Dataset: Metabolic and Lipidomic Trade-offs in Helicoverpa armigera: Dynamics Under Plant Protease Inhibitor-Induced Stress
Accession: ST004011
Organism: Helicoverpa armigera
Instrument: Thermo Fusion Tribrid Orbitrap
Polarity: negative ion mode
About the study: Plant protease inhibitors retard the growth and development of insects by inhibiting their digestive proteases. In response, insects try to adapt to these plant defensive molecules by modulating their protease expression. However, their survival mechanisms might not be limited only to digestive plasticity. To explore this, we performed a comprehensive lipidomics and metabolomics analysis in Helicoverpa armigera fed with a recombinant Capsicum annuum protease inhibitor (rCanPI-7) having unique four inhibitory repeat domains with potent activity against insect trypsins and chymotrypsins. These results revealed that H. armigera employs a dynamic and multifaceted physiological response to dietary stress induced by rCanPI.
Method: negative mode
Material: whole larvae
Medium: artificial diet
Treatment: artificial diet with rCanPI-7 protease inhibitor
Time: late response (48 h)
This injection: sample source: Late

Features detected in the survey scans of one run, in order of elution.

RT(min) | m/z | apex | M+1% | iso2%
3.96 | 672.2279 | 2.2e4 | - | -
3.96 | 760.2808 | 1.6e4 | - | -
3.96 | 819.2351 | 1.4e4 | 41 | -
3.96 | 1042.2585 | 1.1e4 | - | -
3.96 | 896.2548 | 9.8e3 | - | -
4.00 | 337.1996 | 2.4e4 | - | -
4.00 | 974.2709 | 1.9e4 | - | -
4.00 | 808.2029 | 9.8e3 | - | -
4.03 | 524.2999 | 1.2e4 | - | -
4.03 | 513.3347 | 1.2e4 | - | -
4.03 | 1022.1938 | 1.0e4 | - | -
4.06 | 631.3311 | 5.3e4 | 36 | -
4.06 | 553.3151 | 4.8e4 | 34 | 29
4.06 | 397.3070 | 4.3e4 | 24 | -
4.06 | 699.3186 | 1.5e4 | - | -
4.06 | 580.3335 | 1.4e4 | - | -
4.08 | 581.3695 | 8.1e4 | 35 | 8
4.08 | 707.4378 | 4.4e4 | 49 | -
4.08 | 571.3404 | 1.2e4 | - | -
4.08 | 473.3274 | 1.2e4 | - | -
4.11 | 356.2806 | 9.6e3 | - | -
4.14 | 519.2518 | 7.8e4 | 32 | 31
4.20 | 463.2916 | 9.3e3 | - | -
4.23 | 627.4846 | 2.4e4 | 44 | -
4.26 | 580.3620 | 3.3e4 | - | -
4.26 | 360.7146 | 2.4e4 | - | -
4.26 | 465.2491 | 1.5e4 | - | -
4.26 | 270.7789 | 9.4e3 | - | -
4.29 | 492.3094 | 3.4e4 | 24 | -
4.29 | 595.3194 | 1.1e4 | - | -
4.32 | 436.1921 | 3.9e4 | - | -
4.32 | 541.2047 | 2.3e4 | 31 | 70
4.32 | 553.2704 | 1.7e4 | - | -
4.32 | 802.8167 | 1.2e4 | - | -
4.32 | 372.9013 | 1.2e4 | - | -
4.32 | 449.3273 | 9.7e3 | - | -
4.35 | 498.1924 | 5.8e4 | 29 | -
4.35 | 462.2991 | 5.2e4 | 24 | -
4.35 | 566.1798 | 2.4e4 | 32 | -
4.35 | 576.8641 | 2.3e4 | - | -
4.35 | 508.8764 | 2.1e4 | - | -
4.35 | 488.1633 | 2.0e4 | - | -
4.38 | 312.2543 | 4.2e4 | 21 | -
4.38 | 473.2826 | 4.1e4 | 29 | -
4.38 | 452.1872 | 3.3e4 | - | -
4.38 | 453.1955 | 3.3e4 | 17 | -
4.38 | 839.5599 | 1.8e4 | 57 | -
4.41 | 304.9139 | 1.3e4 | - | -
4.41 | 409.2748 | 1.0e4 | - | -
4.44 | 780.8264 | 1.1e4 | - | -
4.47 | 471.3479 | 3.5e4 | 32 | -
4.47 | 666.8419 | 2.3e4 | - | -
4.47 | 464.3144 | 1.9e4 | - | -
4.47 | 301.2172 | 1.6e4 | - | -
4.47 | 404.3016 | 1.3e4 | - | -
4.47 | 395.2589 | 1.1e4 | - | -
4.47 | 437.1952 | 1.0e4 | - | -
4.50 | 712.8390 | 1.5e4 | - | -
4.50 | 515.3492 | 1.2e4 | - | -
4.53 | 725.4273 | 1.4e4 | 47 | -
4.53 | 410.2731 | 1.0e4 | - | -
4.55 | 489.3069 | 2.5e4 | - | -
4.55 | 362.7143 | 2.2e4 | - | -
4.55 | 341.2696 | 1.2e4 | - | -
4.58 | 727.4433 | 3.3e4 | 42 | -
4.60 | 773.4484 | 6.5e4 | 56 | 21
4.60 | 763.4196 | 2.1e4 | 54 | 44
4.60 | 690.4717 | 1.7e4 | 46 | -
4.63 | 462.8790 | 2.6e4 | - | -
4.63 | 506.8613 | 1.0e4 | - | -
4.69 | 377.1424 | 6.3e4 | - | -
4.69 | 406.1452 | 2.8e4 | - | -
4.69 | 447.3072 | 2.4e4 | - | -
4.69 | 378.1512 | 1.7e4 | - | -
4.69 | 572.3708 | 1.0e4 | - | -
4.69 | 651.3909 | 1.0e4 | 61 | -
4.72 | 277.2173 | 6.9e4 | 19 | -
4.72 | 874.5458 | 6.0e4 | 50 | -
4.72 | 422.1402 | 5.1e4 | 27 | -
4.72 | 890.5405 | 3.9e4 | 59 | 20
4.72 | 786.4935 | 1.7e4 | 47 | -
4.72 | 344.2806 | 1.1e4 | - | -
4.72 | 406.2576 | 1.1e4 | - | -
4.72 | 489.3585 | 1.0e4 | - | -
4.72 | 609.4009 | 9.9e3 | - | -
4.72 | 438.8741 | 9.4e3 | - | -
4.75 | 338.2700 | 1.0e5 | 24 | -
4.75 | 334.2518 | 2.2e4 | - | -
4.75 | 857.5385 | 1.7e4 | - | -
4.75 | 735.3058 | 1.5e4 | 65 | -
4.77 | 611.2995 | 9.7e4 | 40 | 31
4.77 | 689.3158 | 4.5e4 | 34 | -
4.77 | 638.3186 | 3.3e4 | 36 | -
4.77 | 757.3032 | 1.1e4 | - | -
4.80 | 858.5509 | 5.1e4 | 48 | 15
4.80 | 598.8543 | 2.7e4 | - | -
4.80 | 558.3338 | 1.6e4 | - | -
4.80 | 694.3089 | 1.2e4 | - | -
4.80 | 340.2857 | 1.1e4 | - | -
4.83 | 704.3367 | 7.8e4 | 30 | -
4.83 | 772.3250 | 5.3e4 | 31 | -
4.83 | 840.3126 | 3.5e4 | 37 | -
4.83 | 872.5300 | 3.1e4 | - | -
4.83 | 908.3002 | 2.4e4 | 42 | -
4.83 | 854.5196 | 2.0e4 | 54 | -
4.83 | 626.3210 | 1.4e4 | - | -
4.83 | 631.4011 | 1.1e4 | - | -
4.83 | 762.2960 | 1.0e4 | - | -
4.83 | 519.3117 | 9.6e3 | - | -
4.83 | 902.2826 | 9.5e3 | - | -
4.83 | 784.4779 | 9.4e3 | - | -
4.86 | 745.4541 | 3.0e4 | - | -
4.86 | 701.4626 | 2.1e4 | - | -
4.86 | 976.2875 | 1.9e4 | 44 | -
4.86 | 326.2702 | 1.5e4 | - | -
4.86 | 802.4883 | 1.2e4 | - | -
4.86 | 543.1779 | 1.0e4 | - | -
4.86 | 1044.2749 | 1.0e4 | - | -
4.89 | 856.5353 | 3.8e4 | - | -
4.89 | 759.3863 | 3.4e4 | 35 | -
4.89 | 437.2580 | 1.1e4 | - | -
4.89 | 752.4386 | 9.4e3 | - | -
4.92 | 719.5224 | 2.9e4 | 50 | -
4.92 | 739.4548 | 1.9e4 | 43 | -
4.92 | 407.2028 | 1.8e4 | - | -
4.95 | 837.4028 | 2.4e4 | 60 | -
4.95 | 440.8889 | 2.1e4 | - | -
4.95 | 813.4110 | 2.0e4 | 46 | -
4.95 | 701.3990 | 1.9e4 | - | -
4.95 | 1141.7123 | 1.9e4 | 80 | -
4.95 | 475.1903 | 1.5e4 | - | -
4.95 | 714.4048 | 1.2e4 | - | -
4.95 | 655.3896 | 1.1e4 | - | -
4.95 | 677.4041 | 1.1e4 | - | -
4.98 | 723.4096 | 4.2e4 | 49 | -
4.98 | 471.2425 | 3.8e4 | 29 | -
4.98 | 394.8908 | 3.6e4 | - | -
4.98 | 725.4392 | 2.4e4 | 50 | -
4.98 | 779.4510 | 2.0e4 | 67 | -
4.98 | 928.6612 | 1.9e4 | - | -
4.98 | 927.6576 | 1.8e4 | - | -
4.98 | 637.4692 | 1.7e4 | - | -
4.98 | 746.4573 | 1.6e4 | - | -
4.98 | 489.2778 | 1.5e4 | - | -
4.98 | 770.4985 | 1.4e4 | - | -
4.98 | 1121.5812 | 1.4e4 | - | -
4.98 | 754.3395 | 1.2e4 | - | -
4.98 | 798.4446 | 1.1e4 | - | -
4.98 | 604.3445 | 1.1e4 | - | -
4.98 | 481.3538 | 1.1e4 | - | -
4.98 | 299.2229 | 1.0e4 | - | -
4.98 | 626.3450 | 9.3e3 | - | -
5.01 | 698.2879 | 8.3e4 | 38 | -
5.01 | 671.2684 | 8.2e4 | 36 | 26
5.01 | 472.3647 | 5.8e4 | 25 | -
5.01 | 339.2153 | 4.7e4 | 19 | -
5.01 | 361.1634 | 4.5e4 | 20 | -
5.01 | 949.6054 | 3.4e4 | 60 | 24
5.01 | 701.3920 | 2.8e4 | - | -
5.01 | 716.4878 | 2.7e4 | 44 | -
5.01 | 763.2038 | 2.7e4 | 36 | -
5.01 | 328.1268 | 2.5e4 | - | -
5.01 | 795.4366 | 2.4e4 | 55 | -
5.01 | 553.2705 | 2.4e4 | 29 | -
5.01 | 283.2643 | 2.1e4 | - | -
5.01 | 653.4276 | 1.9e4 | - | -
5.01 | 559.3425 | 1.7e4 | - | -
5.01 | 963.4257 | 1.5e4 | 53 | -
5.01 | 883.6308 | 1.4e4 | - | -
5.01 | 326.9033 | 1.4e4 | - | -
5.01 | 346.1008 | 1.4e4 | - | -
5.01 | 379.9218 | 1.4e4 | - | -
5.01 | 226.9659 | 1.2e4 | - | -
5.01 | 591.3184 | 1.2e4 | - | -
5.01 | 482.1232 | 1.0e4 | - | -
5.01 | 414.1351 | 1.0e4 | - | -
5.01 | 615.2855 | 9.9e3 | - | -
5.01 | 784.4288 | 9.8e3 | - | -
5.01 | 755.3432 | 9.5e3 | - | -
5.01 | 735.3487 | 9.3e3 | - | -
5.04 | 439.2834 | 1.1e5 | 26 | 30
5.04 | 372.1246 | 8.8e4 | - | -
5.04 | 328.1350 | 5.0e4 | - | -
5.04 | 538.3335 | 4.7e4 | 36 | -
5.04 | 353.1301 | 3.0e4 | - | -
5.04 | 356.1297 | 3.0e4 | - | -
5.04 | 343.1219 | 3.0e4 | - | -
5.04 | 396.8909 | 2.3e4 | - | -
5.04 | 325.1326 | 2.2e4 | - | -
5.04 | 466.3024 | 1.9e4 | - | -
5.04 | 479.3105 | 1.8e4 | - | -
5.04 | 775.3061 | 1.7e4 | - | -
5.04 | 543.3461 | 1.6e4 | - | -
5.04 | 873.5337 | 1.5e4 | - | -
5.04 | 793.2801 | 1.4e4 | - | -
5.04 | 395.1144 | 1.2e4 | - | -
5.04 | 768.4831 | 1.2e4 | 66 | -
5.04 | 639.4853 | 1.1e4 | - | -
5.04 | 547.2981 | 1.1e4 | - | -
5.04 | 370.8866 | 1.1e4 | - | -
